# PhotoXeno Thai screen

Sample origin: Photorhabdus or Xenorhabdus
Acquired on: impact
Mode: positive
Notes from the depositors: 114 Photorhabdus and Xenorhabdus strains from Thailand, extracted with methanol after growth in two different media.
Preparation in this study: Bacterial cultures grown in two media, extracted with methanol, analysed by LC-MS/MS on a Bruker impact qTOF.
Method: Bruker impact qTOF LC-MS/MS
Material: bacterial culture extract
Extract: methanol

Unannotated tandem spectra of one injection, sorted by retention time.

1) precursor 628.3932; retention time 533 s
strong (>30%): 370.2339 232.1289 483.3177 396.2477 129.1004 345.2162 371.2348 256.1664 271.1657 625.4008 625.8945
medium (5-30%): 342.2395 458.2953 469.3001

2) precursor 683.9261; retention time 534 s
strong (>30%): 384.2488 497.3326 329.1819 267.1698 285.1807
medium (5-30%): 356.2541 187.1076 442.2656 610.4161 385.2523 498.3353 577.3630 483.3165 683.9297

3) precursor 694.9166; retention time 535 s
strong (>30%): 384.2485 267.1704 694.9186 497.3332 285.1807 187.1072 343.1978
medium (5-30%): 201.1229 356.2546 385.2527 498.3349 329.1813 588.3541 610.4159

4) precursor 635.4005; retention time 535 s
strong (>30%): 384.2487 232.1293 267.1702 497.3333 285.1805
medium (5-30%): 345.2125 356.2552 385.2519 498.3347 370.2344 483.3149 196.1331 171.1138 610.4185

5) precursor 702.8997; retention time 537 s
strong (>30%): 702.9047
medium (5-30%): 159.0911 384.2480 267.1695 316.1649 201.1228 698.9054 388.1676 340.2623 299.1375 356.2537
weak (<5%): 497.3319 285.1810 343.1975

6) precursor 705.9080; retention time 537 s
strong (>30%): 705.9127 702.9045 703.4052 703.9062
medium (5-30%): 388.1650 159.0918 267.1693 316.1644 299.1385 701.9246 384.2476 702.4312 360.1707 703.3188

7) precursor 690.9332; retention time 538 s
strong (>30%): 384.2486 267.1702 497.3318 343.1970 285.1796
medium (5-30%): 201.1231 385.2513 356.2531 498.3349 610.4152 483.3164 456.2811 584.3724 370.2332

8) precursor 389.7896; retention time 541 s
strong (>30%): 326.2452 220.1659 149.0224 276.7110
medium (5-30%): 333.2539 142.0860 230.9602 196.1348 214.9870 249.0891 221.1675 185.1656 167.0335 279.1569

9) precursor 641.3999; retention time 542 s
strong (>30%): 483.3158 370.2329 300.1119 258.1447 367.1472 434.6865 371.2316 119.0852 484.3210 434.1842 214.1447 129.1009 342.2401 437.1988

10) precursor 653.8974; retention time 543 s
strong (>30%): 333.2510 389.7946 356.2169 119.0839 390.2949 276.7093
medium (5-30%): 235.1807 333.7541 326.2451 455.2884 129.1017 135.0788 328.2239 220.1669

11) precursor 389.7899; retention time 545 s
strong (>30%): 276.7088 333.2504 220.1669 326.2426 333.7533 196.1329 277.2106 142.0857
medium (5-30%): 132.1018 389.7938 114.0900 149.0221 213.1586 328.2460

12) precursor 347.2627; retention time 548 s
strong (>30%): 337.6631 129.1017 328.6590 107.0483 306.1472 100.1096 338.6641 329.6636 297.1440 203.0857 326.2442 338.1665 330.1592 147.0427

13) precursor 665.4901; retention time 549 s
strong (>30%): 437.1915 661.3835 129.1023 116.0694 326.2443 662.3918 142.0863 196.1320 661.8851 187.1053
medium (5-30%): 119.0838 340.2596 253.1560 356.2177

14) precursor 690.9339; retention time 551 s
strong (>30%): 384.2487 497.3322 267.1697 343.1974 285.1807 201.1234
medium (5-30%): 456.2815 356.2535 385.2511 610.4159 498.3357 670.4117 143.1169 584.3709

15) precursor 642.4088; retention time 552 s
strong (>30%): 384.2484 497.3319 267.1695 246.1451 285.1800 356.2526
medium (5-30%): 359.2282 498.3336 143.1161 214.1452 610.4185 535.8440 316.1866 143.0804

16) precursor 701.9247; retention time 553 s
strong (>30%): 384.2490 701.9288 201.1234 497.3315 267.1695 285.1814 356.2550
medium (5-30%): 215.1387 385.2512 595.8633 357.2142 343.1969 196.1324 214.1455

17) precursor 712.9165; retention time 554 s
strong (>30%): 712.9207 709.9107 710.4148
medium (5-30%): 437.1917 710.9155 711.2856 690.9077 267.1686 384.2481 196.1327 201.1240 700.9048 687.8974 304.1581

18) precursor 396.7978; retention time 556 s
strong (>30%): 283.7184 340.2578 100.1114 326.2416 196.1331 220.1682
medium (5-30%): 213.1588 276.7095 114.0913 129.1008 235.1807 227.1741 235.1104 396.8033

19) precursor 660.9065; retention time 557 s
strong (>30%): 370.2335 469.3017 342.2384 253.1544 129.1014
medium (5-30%): 214.1431 554.3421 371.2363 271.1653 186.1485 329.1815 470.3045 554.8435 660.9108

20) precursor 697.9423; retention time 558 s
strong (>30%): 384.2492 497.3334 357.2134 267.1705 285.1814
medium (5-30%): 215.1379 385.2528 498.3341 356.2532 610.4188 591.3820 470.2988 697.9485 684.4259

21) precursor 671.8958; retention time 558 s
strong (>30%): 671.8987 370.2331 469.3024 326.2434 565.3337 342.2375
medium (5-30%): 214.1432 356.2180 439.3285 129.1009 253.1540 565.8334 200.1285 196.1334

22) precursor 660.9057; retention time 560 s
strong (>30%): 356.2176 469.3013 370.2338 129.1014 328.2226 200.1273 342.2379
medium (5-30%): 253.1548 660.9102 554.3423 239.1390 561.3506 470.3042 329.1833

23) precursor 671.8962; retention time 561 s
strong (>30%): 326.2425 671.8989 439.3260 370.2328
medium (5-30%): 129.1014 356.2188 469.3040 327.2464 565.3330 253.1547 328.2232 552.4094 214.1438 213.1600

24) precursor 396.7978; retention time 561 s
strong (>30%): 326.2443 220.1684 276.7089 350.1752 340.2593 142.0850 100.1106 213.1581 340.7613 196.1336 130.0654 396.8021 114.0894 235.1749

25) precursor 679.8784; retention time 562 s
strong (>30%): 679.8837 326.2421 437.1949
medium (5-30%): 196.1340 252.2690 213.1581 159.0908 382.2099 253.1552 129.1017 370.2342 285.1236 186.1484 311.1956

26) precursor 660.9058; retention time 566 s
strong (>30%): 370.2337 469.3015 342.2390 129.1016 253.1543 214.1433
medium (5-30%): 554.3423 356.2186 470.3047 371.2356 271.1651 660.9120 554.8430 186.1486

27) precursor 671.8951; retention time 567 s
strong (>30%): 370.2334 671.8995 469.3018 326.2435 342.2386 129.1016 214.1442 253.1546 356.2171
medium (5-30%): 565.3318 439.3281 470.3052 371.2373 561.3506

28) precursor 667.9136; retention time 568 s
strong (>30%): 370.2337 469.3012 129.1014 342.2385
medium (5-30%): 253.1553 561.3487 356.2183 470.3050 371.2352 214.1442 271.1653 343.1976 561.8508 186.1488

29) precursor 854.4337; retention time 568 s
strong (>30%): 437.1925 854.4355
medium (5-30%): 438.1973 439.1991 741.3567
weak (<5%): 742.3569 628.2733 810.4110 688.8672 582.2709 175.0335 469.2893 683.3881 438.2716

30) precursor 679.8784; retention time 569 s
strong (>30%): 679.8835
medium (5-30%): 129.1017 370.2333 253.1533 196.1310 214.1446 186.1476 342.2401 338.6734 657.8685 187.1076 239.1385 670.8799 572.3408

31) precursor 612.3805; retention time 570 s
strong (>30%): 129.1013 214.1444 356.2179 370.2322
medium (5-30%): 172.1327 220.0864 260.1945 235.1099 335.1228 182.1164 211.1445 221.0919 328.2256 348.3120

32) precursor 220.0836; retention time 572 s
strong (>30%): 191.0850 192.0911
medium (5-30%): 189.0694 190.0768 165.0697
weak (<5%): 193.0958 115.0531 220.0874 166.0728 202.0768 203.0846 152.0616

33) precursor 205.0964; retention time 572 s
strong (>30%): 203.0848 202.0776 205.1001 155.0598 190.0771 127.0534 189.0697
medium (5-30%): 128.0607 178.0776 165.0698 191.0811 142.0407 145.0643 126.0456

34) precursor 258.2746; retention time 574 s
strong (>30%): 191.0850 192.0932 220.0880
medium (5-30%): 202.0775 203.0847 219.0802 204.0927 190.0775 115.0529
weak (<5%): 165.0694 189.0686 205.1017 155.0591 105.0324

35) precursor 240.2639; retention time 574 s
strong (>30%): 203.0825 204.0878 192.0883 205.0980 221.0905 202.0756 193.0925 222.0913 220.0855
medium (5-30%): 103.0535 127.0527 128.0615 190.0753 115.0525

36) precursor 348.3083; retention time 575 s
strong (>30%): 289.2633 220.0876 192.0908 290.2652
medium (5-30%): 348.3100 203.0852 189.0538 338.0429 235.1109 191.0856 205.0999 251.0354 252.0412 248.0824

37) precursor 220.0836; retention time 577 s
strong (>30%): 191.0851 192.0915
medium (5-30%): 189.0696 190.0765 165.0699
weak (<5%): 193.0959 220.0876 115.0531 203.0839 166.0732 202.0766

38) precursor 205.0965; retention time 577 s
strong (>30%): 203.0846 202.0773 205.1002 155.0598 190.0770 127.0531 189.0694
medium (5-30%): 128.0609 178.0774 165.0702 191.0809 142.0413 115.0536 126.0461

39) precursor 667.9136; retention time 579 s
strong (>30%): 370.2333 483.3162 342.2380 253.1544
medium (5-30%): 561.3502 214.1436 129.1015 371.2363 561.8519 271.1651 484.3197 186.1487 329.1816 667.9167

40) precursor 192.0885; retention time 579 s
strong (>30%): 192.0909 189.0702 190.0764 165.0703
medium (5-30%): 163.0866 164.1080 98.0591 135.0433 152.0613 117.0554 107.0491 108.0789 166.0729 124.1147

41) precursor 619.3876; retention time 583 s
strong (>30%): 370.2317 483.3185 214.1437 342.2374 271.1642 281.1158 253.1550
medium (5-30%): 267.1684 484.3199 129.1014 384.2500 512.8284 227.1692 161.0915

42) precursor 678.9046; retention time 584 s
strong (>30%): 352.2453
medium (5-30%): 353.2487 370.2334 678.9068 342.2370 483.3170 253.1545
weak (<5%): 214.1435 129.1014 271.1663 354.2500 484.3218 186.1492 572.3391

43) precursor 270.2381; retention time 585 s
strong (>30%): 95.0842 210.2214 254.2833 109.0985 193.1311
medium (5-30%): 163.0866 255.2864 123.1159 154.0864 96.0873 97.1001 126.0953 197.1287 113.0701

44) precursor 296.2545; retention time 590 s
strong (>30%): 220.0872 191.0841
medium (5-30%): 192.0942 205.0997 235.1109 203.0837 221.0969 204.0942 95.0848 193.0943 250.1861 143.0472 236.1131 101.9483

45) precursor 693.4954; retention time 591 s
strong (>30%): 690.4010 689.8989 690.9050
medium (5-30%): 437.1941 187.1067 691.3995 129.1002 196.1333 438.1960 345.6753
weak (<5%): 668.8835 364.2444 691.9024 684.8922

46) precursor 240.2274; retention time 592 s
strong (>30%): 198.2213 165.0697 97.1002
medium (5-30%): 199.2236 162.9729 120.0792 220.0910 186.0211 100.0744 138.0207 154.0167 98.1042 126.0527 116.0589

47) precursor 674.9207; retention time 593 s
strong (>30%): 370.2329 483.3155 384.2484 342.2386 267.1705
medium (5-30%): 253.1551 568.3564 129.1014 214.1432 326.2442 285.1815 568.8613 484.3189 356.2535

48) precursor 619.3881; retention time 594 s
strong (>30%): 370.2325 214.1454 483.3148 384.2454 512.8206 253.1538 232.1266 186.1490 129.1021 342.2405 196.1304 484.3245 513.3253 364.2435

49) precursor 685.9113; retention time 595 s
strong (>30%): 685.9149 384.2477 370.2334 579.3474 483.3177
medium (5-30%): 267.1707 579.8507 285.1799 214.1440 253.1553 340.2575 342.2390 129.1009 186.1487

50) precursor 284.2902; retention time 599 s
strong (>30%): 220.0875 192.0924 191.0851
medium (5-30%): 203.0846 193.0966 202.0781 204.0917 221.0914 205.1003 219.0805 190.0771 235.1111 266.2835 155.0599

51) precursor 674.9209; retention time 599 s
strong (>30%): 384.2487 267.1697 285.1805 497.3321 356.2531
medium (5-30%): 568.3578 214.1434 385.2509 196.1322 568.8589 143.1170 370.2332 329.1818 268.1728

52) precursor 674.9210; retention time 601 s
strong (>30%): 384.2487 267.1698 497.3325 285.1807
medium (5-30%): 356.2537 568.3575 196.1336 385.2516 214.1435 329.1826 498.3346 674.9255 370.2334 568.8596

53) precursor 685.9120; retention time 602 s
strong (>30%): 685.9137 384.2488 267.1698 285.1806 497.3316 214.1440 579.3497
medium (5-30%): 196.1331 356.2539 385.2519 543.8309 143.1171 579.8506 338.2435

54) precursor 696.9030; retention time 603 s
strong (>30%): 696.9076 693.8999 694.4019
medium (5-30%): 694.9020 695.3997 196.1323 267.1698
weak (<5%): 384.2522 684.8905 95.0838 674.8981 285.1787 338.6701 672.3871

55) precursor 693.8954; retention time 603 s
strong (>30%): 693.8998
medium (5-30%): 384.2470 267.1706 196.1324 214.1431 574.3946 684.8908 338.6682
weak (<5%): 285.1827 350.1056 674.8843 690.8969 689.9008 143.1166

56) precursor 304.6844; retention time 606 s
strong (>30%): 215.1067 265.1852 134.9575 245.1420 288.1984 98.0603 236.1124 295.6850 205.1358 287.6951 297.2010 136.9711 274.1888 270.1853

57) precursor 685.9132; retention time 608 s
strong (>30%): 685.9133 370.2336 384.2477 342.2377 579.3469 214.1424 483.3158 267.1695
medium (5-30%): 253.1542 129.1000 579.8558 371.2359 196.1323 326.2424

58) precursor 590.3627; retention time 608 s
strong (>30%): 590.3655 213.1594 233.1638 261.1596 120.0787 185.1644 227.1743 374.2425
medium (5-30%): 199.1800 253.2276 262.1607 326.2406 214.1614 234.1684

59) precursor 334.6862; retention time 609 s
strong (>30%): 304.6873 150.1280 295.6826 305.1886 185.1628 129.1012 313.6941 130.0847 147.1123 321.6820 114.0905
medium (5-30%): 296.1886 312.6794 213.1572

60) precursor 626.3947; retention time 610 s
strong (>30%): 624.3501
medium (5-30%): 384.2490 285.1835 356.2537 267.1709 497.3304 385.2541 605.3714
weak (<5%): 484.8139 586.3931 186.1493 626.3936 605.8672 214.1446
